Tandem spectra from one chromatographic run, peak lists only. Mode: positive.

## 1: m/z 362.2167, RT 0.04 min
Large, over 50%: 345.1953
Medium, 10 to 50%: 97.0864,99.1311,101.1073,115.1200,157.1613,344.2373
Small, up to 10%: 95.1204,111.0821,123.0983,141.1311,215.2113,232.1591,302.0348,326.7197,327.3835

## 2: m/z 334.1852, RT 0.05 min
Large, over 50%: 317.1177
Medium, 10 to 50%: 109.1276,111.0504,113.1345,115.1208,125.0273,149.0249,157.1416,167.1254,169.1115,171.1767,299.2581,316.1904
Small, up to 10%: 127.0724,131.0952,137.1345,141.1653,145.1823,186.9562,205.0265,220.1618,229.2394,274.1839,288.1729,306.3130,325.0128

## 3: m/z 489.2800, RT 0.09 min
Large, over 50%: 471.3616,472.2437,480.8773
Medium, 10 to 50%: 123.0663,168.8720,287.0974,357.1633,359.2723,369.1473,385.2190,391.1773,401.2934,413.3668,415.4304,429.3087,431.3331,445.3189,454.3134,470.7612
Small, up to 10%: 194.9789,255.1206,269.2829,283.0380,373.2417,412.5063,443.2584,453.1910,457.4141

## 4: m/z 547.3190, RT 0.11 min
Large, over 50%: 417.2658,529.2756,530.3937
Medium, 10 to 50%: 123.0840,197.1101,237.2626,255.1923,311.2434,343.2601,403.2990,414.9821,416.4010,427.2800,443.3940,449.0494,459.3233,487.2119,489.3952,500.3137,501.5151,503.2903,511.3112,512.3640,515.3819
Small, up to 10%: 245.2251,265.1845,267.2312,473.2987

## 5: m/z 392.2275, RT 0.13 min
Large, over 50%: 374.2972,375.1963
Medium, 10 to 50%: 99.1119,101.1211,110.9826,113.0525,115.0651,127.1339,149.1188,157.0674,169.0632,171.0676,262.2730,329.3289,341.2386,357.2890
Small, up to 10%: 109.0584,125.0919,131.0874,141.1584,167.1783,279.2156,280.2035,318.1049,332.3546,348.2697,356.3364,364.3612

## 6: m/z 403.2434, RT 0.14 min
Large, over 50%: 385.2643,386.2055
Medium, 10 to 50%: 255.1255,271.1503,283.2726,305.0367,315.1674,329.3027,343.1720,357.1504,358.1560,368.1834
Small, up to 10%: 139.1595,165.1498,183.1256,211.1870,213.0982,215.1631,245.2355,272.8448,299.2034,326.1772,340.1371,345.3552,347.3188,361.3908,367.3552,384.3398

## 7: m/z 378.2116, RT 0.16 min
Large, over 50%: 99.0634,101.0629,113.1551,115.1267,360.3248,361.2405
Medium, 10 to 50%: 85.0521,97.1088,111.0568,123.1168,127.1248,131.1366,141.1227,155.1404,157.1523,159.1038,227.1830,230.8069,248.1205,301.0883,315.2227,318.1267,332.2514,342.3309,343.2479,359.6620
Small, up to 10%: 219.0450,279.9851

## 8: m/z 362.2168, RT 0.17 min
Large, over 50%: 345.1736
Medium, 10 to 50%: 99.1014,101.0832,113.1234,157.0905,327.2395,344.4131
Small, up to 10%: 95.1298,111.1299,123.1471,131.0858,141.1201,181.1760,215.1398,232.2421,299.1528,302.2326,309.2737,316.2439,317.2245

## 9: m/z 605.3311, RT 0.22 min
Large, over 50%: 475.2946,587.4406,588.3939
Medium, 10 to 50%: 169.1414,245.1092,289.1039,345.3518,361.2491,401.2362,403.2793,417.3445,419.2020,473.3459,485.2577,501.3175,506.9728,517.3364,529.3071,530.2560,531.2799,544.4204,545.3442,547.4123,552.3465,561.3757,570.2385,573.4891,586.7834

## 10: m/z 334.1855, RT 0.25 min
Large, over 50%: 317.2197
Medium, 10 to 50%: 99.1346,101.1300,111.0568,113.1367,115.1255,149.0916,157.2048,167.1757,169.1734,171.2168,204.2130,316.2365
Small, up to 10%: 125.1164,129.0008,131.0718,138.9906,141.1406,153.1954,249.2938,256.9428,259.2387,267.2908,270.3060,274.1443,288.2342,299.2313

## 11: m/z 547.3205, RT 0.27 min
Large, over 50%: 417.2198,529.3945,530.3248
Medium, 10 to 50%: 237.2025,311.2156,416.1983,427.2165,443.0973,449.1512,459.2516,470.3963,471.2388,473.4110,487.3274,489.2699,501.5826,503.0983,512.3524,515.4877,528.6927
Small, up to 10%: 257.1255,287.1782,299.2924,319.2337,357.3004,361.2148,403.1244,513.3409

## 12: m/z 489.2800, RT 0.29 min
Large, over 50%: 471.2440,472.2459,480.8011
Medium, 10 to 50%: 245.1746,357.1672,359.2629,369.3449,385.2368,391.0775,401.2409,429.2233,431.2661,443.3092,445.2978,454.2844
Small, up to 10%: 181.0555,209.1546,227.0944,255.0037,282.8725,299.2114,341.2787,368.7434,413.2688,415.1989,447.3782,453.4398,477.9866

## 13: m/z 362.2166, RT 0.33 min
Large, over 50%: 345.1967
Medium, 10 to 50%: 97.1190,99.0478,113.1459,157.0994,327.2618
Small, up to 10%: 111.1052,115.0779,123.1053,141.1137,171.1115,181.1035,215.2040,232.2508,285.1196,287.2728,295.1061,299.1972,302.2304,317.1825

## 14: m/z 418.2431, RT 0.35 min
Large, over 50%: 401.4278,402.2804
Medium, 10 to 50%: 321.1591,359.3206,373.2848,383.2869
Small, up to 10%: 111.1236,122.9418,137.0731,138.1311,157.1081,207.1371,219.1992,249.0909,265.2107,289.2782,293.0306,299.1839,305.3379,319.2637,331.4026,341.1562,343.3600,345.2409,361.2950,375.3362,377.3687,384.2569

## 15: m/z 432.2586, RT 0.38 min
Large, over 50%: 415.2776,416.2411
Medium, 10 to 50%: 303.1446,313.1911,373.3155,398.2689
Small, up to 10%: 113.0588,123.0781,169.1858,171.1003,174.9900,265.1700,289.2450,319.1257,321.0153,335.0317,345.2739,356.0989,370.3118,372.6695,375.1256,380.2233,382.2722,387.2365,389.3678,397.1941,399.3379,424.0869

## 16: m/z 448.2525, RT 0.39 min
Large, over 50%: 431.2509
Medium, 10 to 50%: 99.1226,109.1341,113.0555,115.0653,123.0826,141.1845,157.0576,169.1036,187.0710,204.1420,318.2305,371.1699,381.3256,413.3072,430.3645
Small, up to 10%: 101.0801,111.1257,125.0546,131.0985,155.1100,225.2140,301.1959,385.2593,388.2547,397.2776,403.4133,429.3127

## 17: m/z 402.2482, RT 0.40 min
Large, over 50%: 385.1479,386.1756
Medium, 10 to 50%: 283.2524,305.1432,329.2205,343.3276,357.2845,359.2799,361.3157,367.3164
Small, up to 10%: 111.1079,123.0841,151.1182,157.0832,181.0727,183.1835,197.1790,255.1551,263.1628,271.2504,273.1552,325.2790,326.1437,327.1190,339.3482,340.2857,345.2733,368.3020

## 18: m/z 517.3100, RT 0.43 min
Large, over 50%: 387.3200,499.2158,500.3423
Medium, 10 to 50%: 123.0716,181.0854,195.1954,197.0604,255.2191,285.0835,311.2484,325.3065,327.2037,329.2370,351.2553,369.0721,385.3214,397.2051,413.1194,419.1901,425.2107,429.3164,441.2950,443.2784,457.3122,459.3276,473.2799,481.3221,482.3081

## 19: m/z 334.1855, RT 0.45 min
Large, over 50%: 316.2186,317.1812
Medium, 10 to 50%: 101.1344,109.1482,113.1296,123.1379,131.1206,149.1238,155.1185,157.0161,167.1451,169.1110,171.0420,299.2276
Small, up to 10%: 125.1389,141.1049,159.1724,179.0685,186.8464,215.1157,225.1481,243.2068,274.1872,276.1683,280.9811,288.2836,298.3632,305.9714

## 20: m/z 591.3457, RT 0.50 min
Large, over 50%: 461.2403,573.3635
Medium, 10 to 50%: 251.1179,255.0676,285.2475,300.2626,303.0995,331.2698,387.1842,389.3314,401.1001,403.2562,436.9904,477.4142,493.1693,497.3956,503.4181,514.3566,515.2827,517.3517,531.2960,533.4031,545.4420,547.4613,556.3903,572.3327,574.3841
Small, up to 10%: 459.3400

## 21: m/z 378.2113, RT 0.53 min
Large, over 50%: 98.9887,115.0353,157.1461,360.2241,361.1965
Medium, 10 to 50%: 101.0980,111.1125,113.0626,123.0451,127.0154,137.1346,141.0311,142.1313,159.1473,231.1503,248.1509,320.2866,326.8214,342.2965,343.2096
Small, up to 10%: 85.0689,109.1267,131.0659,155.1498,169.0912,171.1202,193.0938,229.1394

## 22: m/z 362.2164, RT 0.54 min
Large, over 50%: 345.2783
Medium, 10 to 50%: 97.1181,99.0346,101.1178,111.0850,157.0720
Small, up to 10%: 123.1046,137.0645,153.1506,181.1611,215.2031,232.2134,299.0644,320.2505,327.3235,343.6545

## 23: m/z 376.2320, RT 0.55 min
Large, over 50%: 359.1843
Medium, 10 to 50%: 97.0917,99.0685,113.0494,123.1412,157.0590,169.1841,341.2462,358.3163
Small, up to 10%: 109.0873,111.1464,115.1383,125.0502,141.0579,171.1938,183.2120,215.0392,246.2201,299.2762,300.9355,313.2648

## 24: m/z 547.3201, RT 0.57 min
Large, over 50%: 529.2976
Medium, 10 to 50%: 311.3609,343.1849,417.3611,427.1487,449.1366,459.4009,473.3504,487.2962,489.3831,503.3912,511.2881,512.3472,527.7778,530.3469
Small, up to 10%: 273.3219,283.2273,285.2303,303.2512,347.1253,357.3626,359.2787,399.3717,470.3487,471.4268,483.3820,485.3445,516.7750

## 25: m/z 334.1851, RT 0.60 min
Large, over 50%: 316.2880,317.1109
Medium, 10 to 50%: 97.1245,99.1246,101.1174,113.1069,123.1119,125.0296,149.1022,167.1670,169.1352,171.1691,274.1572,299.1655
Small, up to 10%: 111.0819,127.1262,139.1446,143.1442,155.1903,157.0702,187.0179,204.1632,217.0296,243.1371,257.2703,271.0718,276.2718,298.1964

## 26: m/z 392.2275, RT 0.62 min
Large, over 50%: 374.3257,375.2166
Medium, 10 to 50%: 97.0638,99.1069,115.1416,123.1551,157.1628,262.0438,329.2370,332.3208,341.1560,357.2274
Small, up to 10%: 109.1284,125.0609,127.1197,131.0884,149.1033,153.1024,169.1520,171.1711,245.0881,279.2806,280.2143,304.3559,334.2311,346.3391,356.4131,373.2943

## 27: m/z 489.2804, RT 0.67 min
Large, over 50%: 471.3172,472.3312,480.8394
Medium, 10 to 50%: 269.2652,329.1738,359.3026,369.2267,391.0471,401.2439,429.3239,431.2982,443.2826,445.3354,454.3115
Small, up to 10%: 245.2385,255.1423,283.1692,284.2867,301.2600,343.3351,357.2188,412.3347,415.2048,425.2843,426.3076,444.2080,453.4162,470.3565

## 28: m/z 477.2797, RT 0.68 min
Large, over 50%: 459.2867,460.2643
Medium, 10 to 50%: 347.3385,379.1886,417.3275,431.1762,442.2131,458.4018
Small, up to 10%: 111.1268,123.1673,157.0427,179.1849,197.1598,291.1249,319.0909,333.2416,345.2657,346.3197,357.1514,361.2480,389.2943,400.2372,401.2657,403.1877,415.3020,419.1784,433.1403,441.2450

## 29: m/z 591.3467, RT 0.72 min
Large, over 50%: 461.2963,573.2371
Medium, 10 to 50%: 289.2451,329.1876,345.2862,387.3575,401.1609,403.2213,417.2836,471.2778,493.1869,503.3607,531.4463,533.3854,545.4970,547.1026,556.2961,574.3565
Small, up to 10%: 197.1259,255.1306,285.0037,425.2562,445.2755,460.3102,491.2614,497.3393,515.3992,529.4045

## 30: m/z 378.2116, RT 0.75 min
Large, over 50%: 99.1062,113.0818,115.1240,141.0724,157.1741,248.1455,360.3085,361.2264
Medium, 10 to 50%: 109.1475,111.1370,123.1586,131.1475,139.1011,141.9290,155.1589,181.2307,229.0271,241.1326,295.3011,311.2780,322.2512,343.0634
Small, up to 10%: 121.1190,159.1651,206.0623,235.2452,289.8658,318.2267

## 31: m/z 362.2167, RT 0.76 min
Large, over 50%: 345.2209
Medium, 10 to 50%: 97.1314,99.0557,101.1119,111.0513,113.1263,123.1181,157.0482
Small, up to 10%: 115.1359,121.1350,141.0849,181.1500,232.1059,271.1963,295.2730,302.2090,317.2210,327.2737

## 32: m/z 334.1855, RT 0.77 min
Large, over 50%: 317.1953
Medium, 10 to 50%: 97.0885,99.0929,109.1321,113.1291,115.1082,123.0671,155.0321,157.1292,167.1803,169.0678,171.1205,257.2944,299.2207,316.1579
Small, up to 10%: 127.1022,135.0987,141.1717,149.0920,151.1738,173.0120,199.0880,204.2013,215.1216,241.1956,243.0219,271.2138,289.1883

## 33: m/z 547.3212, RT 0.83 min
Large, over 50%: 417.1729,529.3871
Medium, 10 to 50%: 211.2547,237.1950,311.2731,357.1972,361.2869,372.8698,427.2967,449.0606,459.3492,473.3637,487.3682,489.3014,501.4374,503.2170,511.2863,512.3567,528.7346,530.3599
Small, up to 10%: 227.1699,293.2355,317.2634,341.2724,415.2720,433.2613,441.1907,469.0916

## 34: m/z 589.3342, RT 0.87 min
Large, over 50%: 459.2512,491.1591,554.3041,571.3944,572.3527
Medium, 10 to 50%: 211.1364,273.2315,285.2137,289.2194,327.1982,339.2611,385.2233,389.3203,397.3104,399.3111,401.2477,403.2410,457.3311,469.3729,501.3220,513.3166,515.3701,527.1833,529.4067,531.4410,545.5098,570.6963,580.5377

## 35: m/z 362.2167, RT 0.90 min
Large, over 50%: 345.2636
Medium, 10 to 50%: 99.0576,101.1363,113.0992,157.0895,344.2868
Small, up to 10%: 111.0774,141.1498,232.1986,327.2265,343.3053

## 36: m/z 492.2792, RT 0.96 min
Large, over 50%: 362.2090,474.3537,475.2258
Medium, 10 to 50%: 111.1078,113.0950,115.0924,123.1522,125.1267,157.1657,248.2041,425.2939,432.3752,433.3174,457.3052,473.5148
Small, up to 10%: 109.1227,121.0858,141.0567,169.1152,171.0778,286.9954,319.2271,376.3075,404.4279,415.1933,418.2827,429.3453,434.4423

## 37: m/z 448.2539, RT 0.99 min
Large, over 50%: 431.2342
Medium, 10 to 50%: 97.0865,99.0613,109.0387,113.1099,115.0366,123.0651,157.1250,169.0670,204.1432,318.2408,413.2797,430.3246
Small, up to 10%: 125.0371,127.1405,137.0620,139.0580,143.1465,153.1446,187.2348,229.1476,301.1187,371.3011,381.2535,385.3244,388.2468,403.3071,429.3554

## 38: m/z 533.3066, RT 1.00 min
Large, over 50%: 515.2513,516.1489,524.7975
Medium, 10 to 50%: 343.1820,347.3498,401.3094,403.2566,413.2725,435.1235,445.2625,456.1903,457.2151,459.1881,473.0662,475.2320,487.4511,497.3146,498.2991
Small, up to 10%: 123.0645,227.1812,237.1451,255.1509,271.1060,345.0651,359.2548,417.2565,489.3755,525.5356

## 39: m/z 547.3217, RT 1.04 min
Large, over 50%: 417.3000,529.3348,530.4266
Medium, 10 to 50%: 237.2888,251.1978,289.2272,305.1956,311.3526,357.1627,361.2267,377.2997,415.4236,427.2238,449.1160,459.4338,470.3242,473.3248,487.4034,489.0944,500.4181,501.3924,503.4168,511.4189,512.3603,515.3292,528.3212
Small, up to 10%: 331.2459,374.3075

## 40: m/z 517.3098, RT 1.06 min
Large, over 50%: 387.3294,499.3663,500.3928
Medium, 10 to 50%: 239.2712,255.1134,271.1666,313.2761,327.3271,329.2483,371.2650,385.3611,397.2885,419.1712,429.4306,440.3996,441.4626,442.2999,443.2630,454.4265,457.3551,459.3584,481.4886,482.4126
Small, up to 10%: 181.1613,197.1469,253.2188,383.2990,473.2675

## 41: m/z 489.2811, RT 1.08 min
Large, over 50%: 471.2877,472.2665,480.8293
Medium, 10 to 50%: 341.3024,359.2378,369.2007,391.0265,401.2603,415.2753,427.3809,429.3031,443.2682,453.3916,454.3789,489.2745
Small, up to 10%: 123.1575,229.1844,255.1636,271.2096,283.2425,285.1902,329.2408,335.3066,343.3034,357.1510,413.3067,431.2953,444.6751

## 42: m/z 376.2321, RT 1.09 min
Large, over 50%: 359.1961
Medium, 10 to 50%: 97.0013,99.0436,113.0279,157.0250,341.1213,358.3869
Small, up to 10%: 109.0493,111.0306,115.1255,123.1422,125.0768,127.0605,141.0866,169.0967,171.1607,299.1474,331.2604

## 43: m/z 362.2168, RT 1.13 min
Large, over 50%: 345.1881
Medium, 10 to 50%: 99.0444,101.1309,115.1255,157.1161,344.2340
Small, up to 10%: 97.1226,111.0331,232.1891,245.2289,295.3521,299.1739,327.2392

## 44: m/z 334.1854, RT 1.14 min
Large, over 50%: 317.1874
Medium, 10 to 50%: 97.1040,109.1420,111.0923,113.1287,115.1361,149.1054,157.1065,167.0453,169.2087,171.1661,267.2723,299.1310,316.2881
Small, up to 10%: 124.0936,141.1805,155.1344,187.0284,204.1704,225.2368,243.2906,259.1854,271.1975,274.2161,276.2549,283.2760,289.2655,298.2319

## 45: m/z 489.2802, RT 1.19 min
Large, over 50%: 471.2007,472.3245,480.9189
Medium, 10 to 50%: 255.1357,357.2492,359.3106,369.1926,391.1420,401.1933,415.2137,429.2075,431.3000,443.4474,445.2845,453.2755,454.2558
Small, up to 10%: 245.0507,283.1137,297.2334,329.1995,341.1768,343.1617,373.2418,411.2943,412.3416,413.4352,433.2854,457.3445

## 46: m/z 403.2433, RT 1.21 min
Large, over 50%: 385.2466,386.2807
Medium, 10 to 50%: 305.1375,315.3249,329.0436,343.2729,345.2885,357.2631
Small, up to 10%: 123.0411,151.1401,187.1719,193.2109,195.1009,197.1501,211.2184,213.1298,259.2953,271.1873,283.2062,325.3821,326.3480,327.2692,358.3144,361.3261,367.3884,368.3857,375.2343,395.0628

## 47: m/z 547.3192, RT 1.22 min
Large, over 50%: 529.2043,530.3135
Medium, 10 to 50%: 123.0896,211.1685,237.1582,269.2054,311.3310,361.2004,399.1628,401.2431,417.2692,427.3282,449.1656,459.2244,470.4233,473.2917,487.3105,489.3221,511.4683,512.2903
Small, up to 10%: 303.1689,317.2780,357.2078,359.1769,433.3885,443.1568,501.3635,503.3472

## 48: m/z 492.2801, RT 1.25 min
Large, over 50%: 362.1447,474.3900,475.2588
Medium, 10 to 50%: 111.0653,113.0412,123.1002,137.0842,139.1333,157.0674,169.0667,345.2378,432.3651,441.3171,456.4832,457.2831,473.4141
Small, up to 10%: 109.0549,115.0825,125.0409,131.0462,141.0400,248.2538,300.9770,404.2167,415.2398,425.4552,446.8373,483.8364

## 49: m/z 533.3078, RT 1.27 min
Large, over 50%: 403.2225,515.3853,516.2612,524.9092
Medium, 10 to 50%: 255.0935,345.2841,413.3196,435.1954,445.2991,457.2713,459.1908,473.2975,475.2979,487.3916,489.2857,497.6581,498.3125,524.1965
Small, up to 10%: 269.1957,303.1438,315.2365,328.2145,343.1091,375.2731,456.3368,480.5816,503.3031,522.0522

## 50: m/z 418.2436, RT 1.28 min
Large, over 50%: 401.2781,402.2127
Medium, 10 to 50%: 275.1701,299.1426,321.1652,359.2051,361.1795,373.2689,383.2181
Small, up to 10%: 113.1546,123.1046,124.1441,137.0853,157.1140,235.1848,251.1749,265.1654,271.2110,289.1281,291.2665,317.2876,331.1787,342.2523,345.2697,363.3248,374.2861,375.1955,384.2162

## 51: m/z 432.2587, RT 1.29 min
Large, over 50%: 415.2392,416.1801
Medium, 10 to 50%: 373.1750
Small, up to 10%: 99.1271,101.0845,113.0526,167.1660,171.1472,193.1188,209.2354,303.2425,305.3277,307.0117,313.1562,319.1499,333.1535,335.1477,345.3040,356.2632,361.3383,371.2563,375.2361,382.2545,387.1778,389.2212,391.2846,398.2631

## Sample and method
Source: Homo sapiens
MS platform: LTQ Orbitrap Velos
Time: 0 h
Material: hepatocarcinoma cell line cells
Extract: chloroform/methanol lipid phase (MPLEx)
Method: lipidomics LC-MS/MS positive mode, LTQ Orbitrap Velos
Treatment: Ebola virus infection
Study: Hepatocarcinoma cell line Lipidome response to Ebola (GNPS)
